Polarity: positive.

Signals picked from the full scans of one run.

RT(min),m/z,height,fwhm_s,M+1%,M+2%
4.12,683.222,2.2e5,2,-,-
4.12,565.018,2.2e5,2,-,-
4.12,573.186,2.0e5,2,-,-
4.12,682.228,1.9e5,2,-,-
4.12,682.430,1.7e5,2,-,-
4.12,683.424,1.7e5,2,55,-
4.12,571.532,1.6e5,2,43,-
4.12,565.847,1.6e5,2,54,-
4.12,571.699,1.4e5,2,-,-
4.12,848.278,1.0e5,2,56,-
4.12,673.225,9.5e4,2,-,-
4.12,682.027,9.3e4,2,-,-
4.12,564.028,8.8e4,2,105,-
4.12,566.673,8.4e4,2,57,-
4.12,682.632,7.9e4,2,-,-
4.12,849.517,7.8e4,2,-,-
4.12,568.690,7.6e4,2,67,-
4.12,573.518,7.5e4,2,-,-
4.13,572.355,2.0e5,2,66,-
4.13,572.190,1.6e5,2,111,-
4.13,579.039,1.6e5,2,-,-
4.13,691.037,1.5e5,2,-,-
4.13,691.235,1.4e5,3,-,-
4.13,692.226,1.3e5,2,65,-
4.13,683.018,1.2e5,2,64,-
4.13,573.018,1.2e5,2,109,-
4.13,684.217,1.2e5,2,-,-
4.13,569.518,9.6e4,3,46,-
4.13,576.032,8.8e4,2,-,-
4.13,574.177,8.1e4,2,43,-
4.13,859.287,7.6e4,2,58,-
4.13,860.525,7.4e4,2,-,-
4.13,569.351,7.2e4,2,126,-
4.13,579.694,2.4e5,2,-,-
4.13,580.522,1.7e5,2,-,-
4.13,692.024,1.6e5,3,68,21
4.13,586.212,1.4e5,2,80,-
4.13,587.688,1.4e5,3,112,-
4.13,691.827,1.3e5,2,-,-
4.13,700.041,1.3e5,2,-,-
4.13,580.035,1.2e5,2,33,-
4.13,578.871,1.2e5,2,82,-
4.13,580.352,9.9e4,2,120,-
4.13,690.834,9.2e4,2,-,-
4.13,692.427,9.0e4,2,-,-
4.13,583.540,8.7e4,2,-,-
4.13,576.690,7.9e4,2,75,-
4.13,576.856,7.9e4,2,75,-
4.13,578.698,7.7e4,2,-,-
4.13,700.240,7.7e4,2,-,-
4.13,577.682,7.3e4,2,-,-
4.13,581.182,7.1e4,2,82,-
4.13,692.819,7.1e4,2,-,-
4.14,587.035,2.5e5,2,-,-
4.14,587.858,1.7e5,2,62,-
4.14,586.866,1.5e5,2,145,-
4.14,700.834,1.5e5,2,-,-
4.14,699.838,1.3e5,2,-,-
4.14,593.710,1.3e5,3,67,-
4.14,701.031,1.3e5,2,-,-
4.14,708.645,1.2e5,2,-,-
4.14,584.192,1.2e5,2,47,-
4.14,700.632,1.0e5,2,62,-
4.14,586.039,1.0e5,2,127,-
4.14,590.699,9.9e4,2,-,-
4.14,591.366,9.0e4,2,104,-
4.14,701.828,8.9e4,2,-,-
4.14,584.023,8.6e4,2,-,-
4.14,591.535,8.4e4,2,-,-
4.14,870.290,7.7e4,2,55,-
4.14,594.205,2.1e5,3,66,-
4.14,593.546,1.7e5,2,49,-
4.14,602.535,1.5e5,2,-,-
4.14,602.046,1.3e5,2,34,-
4.14,708.847,1.2e5,2,-,-
4.14,709.636,1.2e5,2,64,-
4.14,709.837,1.2e5,2,61,-
4.14,709.441,1.0e5,2,-,-
4.14,596.192,9.2e4,2,60,-
4.14,591.044,8.7e4,2,45,-
4.14,588.685,8.2e4,2,42,-
4.14,596.029,7.6e4,2,-,-
4.14,602.868,7.6e4,2,77,-
4.14,709.048,7.3e4,2,-,-
4.14,605.702,7.1e4,2,119,-
4.15,601.709,2.5e5,2,-,-
4.15,594.368,2.0e5,3,69,-
4.15,601.876,1.9e5,2,-,-
4.15,601.050,1.6e5,2,99,-
4.15,609.871,1.3e5,2,-,-
4.15,717.448,1.2e5,2,-,-
4.15,718.444,1.2e5,2,-,-
4.15,718.643,1.1e5,2,-,-
4.15,726.255,1.1e5,2,-,-
4.15,601.218,1.0e5,3,153,-
4.15,717.654,1.0e5,2,-,-
4.15,602.368,9.7e4,2,160,-
4.15,608.057,9.3e4,2,132,-
4.15,598.866,9.2e4,2,65,-
4.15,600.715,8.4e4,2,-,-
4.15,602.205,8.0e4,2,-,-
4.15,598.046,7.8e4,2,49,-
4.15,718.242,7.6e4,2,-,-
4.15,598.695,7.3e4,3,82,-
4.15,719.437,6.7e4,2,-,-
4.15,719.637,6.7e4,2,-,-
4.15,609.051,2.2e5,3,-,-
4.15,608.880,1.4e5,2,153,-
4.15,608.223,1.3e5,2,83,-
4.15,609.709,1.2e5,2,117,-
4.15,727.247,1.2e5,2,64,-
4.15,609.382,9.8e4,2,-,-
4.15,727.446,9.6e4,2,59,-
4.15,605.552,8.5e4,2,54,-
4.15,726.453,8.4e4,2,-,-
4.15,610.699,8.4e4,2,59,-
4.15,599.694,7.3e4,2,-,-
4.15,727.049,7.1e4,2,-,-
4.16,616.384,1.9e5,2,63,-
4.16,615.562,1.5e5,2,50,-
4.16,617.212,1.4e5,2,-,-
4.16,616.217,1.3e5,2,134,-
4.16,623.064,1.3e5,3,-,-
4.16,615.726,1.2e5,2,62,-
4.16,736.055,9.8e4,2,-,-
4.16,736.254,8.9e4,2,-,-
4.16,735.059,8.5e4,2,-,-
4.16,745.059,8.4e4,2,-,-
4.16,623.722,1.9e5,2,61,-
4.16,623.889,1.5e5,2,-,-
4.16,624.551,1.2e5,2,-,-
4.16,616.714,1.0e5,3,89,-
4.16,622.891,9.9e4,2,76,-
4.16,744.864,8.9e4,2,-,-
4.16,617.558,7.1e4,2,-,-
4.16,744.069,6.9e4,2,-,-
4.16,622.726,6.8e4,2,110,-
4.17,631.065,1.7e5,2,-,-
4.17,630.234,1.1e5,2,74,-
4.17,630.892,1.1e5,2,140,-
4.17,631.888,1.1e5,2,65,-
4.17,624.065,1.1e5,3,30,-
4.17,630.070,9.3e4,2,88,-
4.17,639.393,8.7e4,2,-,-
4.17,631.714,8.6e4,2,128,-
4.17,632.712,8.1e4,2,-,-
4.17,753.665,7.3e4,2,-,-
4.17,628.213,7.1e4,2,64,-
4.17,753.862,6.8e4,2,57,-
4.17,638.397,1.3e5,3,81,-
4.17,637.570,1.2e5,2,48,-
4.17,645.729,1.2e5,2,43,-
4.17,638.231,1.1e5,2,101,-
4.17,639.224,1.0e5,2,-,-
4.17,637.737,9.5e4,3,64,-
4.18,645.738,1.2e5,3,59,-
4.18,645.075,9.6e4,2,76,-
4.18,646.728,8.4e4,2,-,-
4.18,646.561,8.0e4,2,40,-
4.18,644.908,7.2e4,2,96,-
4.18,653.237,1.1e5,2,-,-
4.18,653.069,1.0e5,3,68,-
4.18,652.245,7.4e4,2,79,-
4.18,569.350,6.9e4,2,-,-
4.18,568.783,6.9e4,2,-,-
4.19,667.747,7.8e4,2,71,-
4.19,660.408,7.2e4,2,85,-
4.19,574.933,6.9e4,2,-,-
4.21,441.275,1.9e5,2,24,-
4.25,455.292,3.5e6,3,32,3
4.26,455.508,2.1e5,2,21,-
4.26,477.274,7.8e4,2,22,-
4.26,455.678,7.1e4,2,39,-
4.27,246.244,1.3e5,3,13,-
4.28,435.167,1.7e5,3,16,47
4.28,187.126,1.1e5,2,9,4
4.38,412.285,6.9e4,2,24,12
4.40,261.110,1.2e5,2,11,-
4.51,214.920,9.1e5,1,4,-
4.51,84.960,8.1e5,1,-,-
4.51,232.929,7.9e4,1,-,-
4.66,158.154,1.1e5,3,8,-
4.83,355.263,3.4e5,2,19,2
4.83,373.273,1.0e5,2,20,3
4.89,274.273,5.2e5,3,14,-
4.95,290.271,9.5e4,2,14,2
4.97,616.177,7.5e4,3,33,6
5.01,84.960,7.8e5,1,-,-
5.02,414.299,1.9e5,3,23,3
5.06,125.987,1.7e5,106,3,-
5.06,200.239,1.0e5,2,12,-
5.12,242.285,2.3e5,2,13,-
5.32,280.263,1.1e5,2,16,-
5.45,459.245,1.1e6,3,17,2
5.45,475.221,2.1e5,3,18,7
5.48,413.336,6.9e4,2,22,3
5.51,214.920,8.8e5,1,-,-
5.51,84.960,7.8e5,1,-,-
5.51,186.924,1.7e5,2,-,-
5.54,357.279,7.0e4,3,24,-
